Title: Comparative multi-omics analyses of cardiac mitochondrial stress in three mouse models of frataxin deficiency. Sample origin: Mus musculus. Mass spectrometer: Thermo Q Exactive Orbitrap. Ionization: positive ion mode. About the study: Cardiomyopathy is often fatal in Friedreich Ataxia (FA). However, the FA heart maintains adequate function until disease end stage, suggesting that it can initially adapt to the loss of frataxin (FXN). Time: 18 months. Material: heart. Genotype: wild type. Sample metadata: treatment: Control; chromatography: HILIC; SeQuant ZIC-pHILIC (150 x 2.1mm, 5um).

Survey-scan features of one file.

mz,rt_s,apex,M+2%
263.142,177,4.6e4,-
281.095,177,4.4e4,-
261.121,177,4.0e4,-
307.121,177,3.2e4,-
213.114,177,3.2e4,-
136.062,178,4.7e5,-
274.201,178,1.7e5,-
330.227,178,1.5e5,-
560.263,178,1.4e5,-
231.170,178,5.5e4,-
212.165,178,4.8e4,-
169.097,178,4.8e4,-
490.285,178,4.6e4,-
284.185,178,4.5e4,-
462.267,178,4.4e4,-
224.095,178,3.4e4,-
151.087,179,3.3e4,-
158.190,179,3.0e4,-
125.071,182,4.8e5,-
101.071,182,2.6e5,-
208.154,182,1.3e5,-
188.074,182,3.1e4,-
165.051,183,2.4e5,-
165.113,183,1.3e5,-
296.099,187,4.1e4,-
446.259,189,3.3e4,-
211.119,191,7.7e4,-
218.970,191,4.4e4,-
199.990,191,2.9e4,-
79.021,194,2.7e5,-
97.076,195,3.6e5,-
120.066,195,9.0e4,-
123.046,199,3.1e4,-
123.065,199,3.0e4,-
123.050,200,2.2e5,-
123.049,200,1.1e5,-
123.047,200,4.4e4,-
123.079,200,3.9e4,-
132.077,200,3.8e4,-
123.091,202,4.2e4,-
74.071,202,3.5e4,-
124.052,203,2.9e5,-
119.060,203,1.1e5,-
218.175,203,8.1e4,-
144.065,203,6.1e4,-
124.087,204,5.2e5,-
80.049,204,6.2e4,-
161.092,206,1.7e5,-
136.062,207,4.6e5,-
104.071,207,2.9e5,-
159.113,207,3.6e4,-
202.170,207,3.3e4,-
123.051,208,2.8e5,-
164.082,208,1.2e5,-
125.059,208,9.7e4,-
79.041,208,5.9e4,-
123.063,208,5.5e4,-
246.187,210,5.0e4,-
393.297,211,6.2e4,-
177.066,214,5.6e4,-
153.066,215,4.1e5,-
170.092,215,1.6e5,-
175.048,215,7.8e4,-
154.050,215,7.3e4,-
133.076,218,8.7e4,-
236.201,218,5.0e4,-
126.128,220,4.9e5,-
154.086,220,3.9e4,-
166.097,222,1.1e5,-
150.058,223,1.1e5,-
280.227,223,7.1e4,-
185.954,223,4.5e4,-
147.076,223,3.7e4,-
141.102,224,7.5e4,-
167.093,226,2.5e5,-
100.039,226,5.3e4,-
131.081,226,3.3e4,-
148.097,232,1.3e5,-
199.108,239,4.9e4,-
252.109,239,3.2e4,-
222.185,241,4.8e5,-
304.212,241,1.2e5,-
208.064,241,5.6e4,-
193.108,242,9.1e4,-
250.093,243,1.8e5,-
140.082,247,5.5e4,-
258.170,249,1.1e5,-
192.944,249,3.3e4,-
136.062,250,3.5e5,-
266.211,250,1.6e5,-
118.123,250,5.1e4,-
281.971,253,3.0e4,-
148.993,254,7.4e4,-
256.133,254,3.4e4,-
164.143,256,6.6e4,-
267.215,256,3.1e4,-
123.941,257,3.3e4,-
123.079,258,5.5e4,-
107.967,260,1.3e5,-
174.149,264,8.5e4,-
153.066,264,7.4e4,-
165.925,264,3.5e4,-
252.078,265,5.5e4,31
208.118,266,4.7e4,-
136.062,268,3.2e5,-
252.196,268,9.1e4,-
144.982,271,2.3e5,49
168.066,273,5.1e4,-
178.123,276,9.8e4,-
167.079,276,7.3e4,-
155.081,276,5.8e4,-
145.097,276,4.7e4,-
200.139,276,3.9e4,-
142.086,277,1.1e5,-
358.207,277,5.1e4,-
131.162,279,3.0e5,-
328.211,279,9.8e4,-
504.219,279,6.1e4,-
234.041,284,1.3e5,-
152.038,284,1.1e5,-
256.022,284,8.7e4,-
248.170,285,1.2e5,-
199.144,285,7.1e4,-
165.051,287,4.8e5,-
238.180,288,2.8e5,-
194.154,288,8.1e4,-
150.128,288,4.2e4,-
101.071,292,2.0e5,-
244.154,294,3.7e5,-
111.092,294,5.7e4,-
158.118,294,4.5e4,-
266.138,295,2.5e5,-
218.110,295,6.7e4,-
208.100,296,2.6e5,-
102.128,296,1.6e5,-
237.106,296,5.9e4,-
200.164,296,4.1e4,-
182.190,296,3.1e4,-
240.102,298,3.6e5,-
144.138,298,1.9e5,-
142.123,298,8.8e4,-
155.070,298,5.7e4,-
172.133,298,5.4e4,-
239.183,298,4.7e4,-
279.081,298,4.5e4,-
273.073,298,3.8e4,-
293.170,298,3.7e4,-
314.181,299,1.1e5,-
319.136,299,5.2e4,-
203.139,300,4.0e4,-
173.081,302,3.1e5,-
297.154,302,2.9e4,-
105.042,303,3.0e5,-
85.028,303,7.4e4,-
210.112,303,4.4e4,-
220.136,303,3.7e4,-
152.071,304,3.4e4,-
230.085,306,1.5e5,12
284.164,306,5.1e4,-
255.139,307,5.6e4,-
160.133,311,5.6e5,-
254.136,311,4.8e5,-
233.152,311,1.9e5,-
85.028,311,1.2e5,-
190.107,311,7.3e4,-
71.049,311,5.4e4,-
164.107,311,4.9e4,-
222.149,311,3.9e4,-
610.184,311,3.1e4,-
208.118,312,1.6e5,-
136.022,312,3.9e4,-
144.102,313,8.8e4,-
218.186,315,7.6e4,-
216.160,315,5.6e4,-
117.139,316,7.2e4,-
312.111,316,3.1e4,-
294.100,316,3.0e4,-
144.927,317,9.6e4,-
350.094,317,7.7e4,-
316.175,317,6.1e4,-
460.217,317,4.6e4,-
479.192,317,4.3e4,-
269.101,319,2.0e5,-
372.076,319,6.2e4,-
176.139,320,1.3e5,-
229.154,320,5.8e4,-
134.117,321,1.0e5,-
139.050,322,1.1e5,-
128.953,324,5.1e5,-
136.056,324,1.2e5,-
266.196,324,6.6e4,-
168.946,324,5.0e4,-
192.138,324,4.1e4,-
137.059,325,3.3e5,-
224.164,325,2.1e5,-
130.086,325,1.6e5,-
136.055,325,4.3e4,-
115.087,326,1.6e5,-
177.088,326,3.7e4,-
119.035,328,5.4e4,-
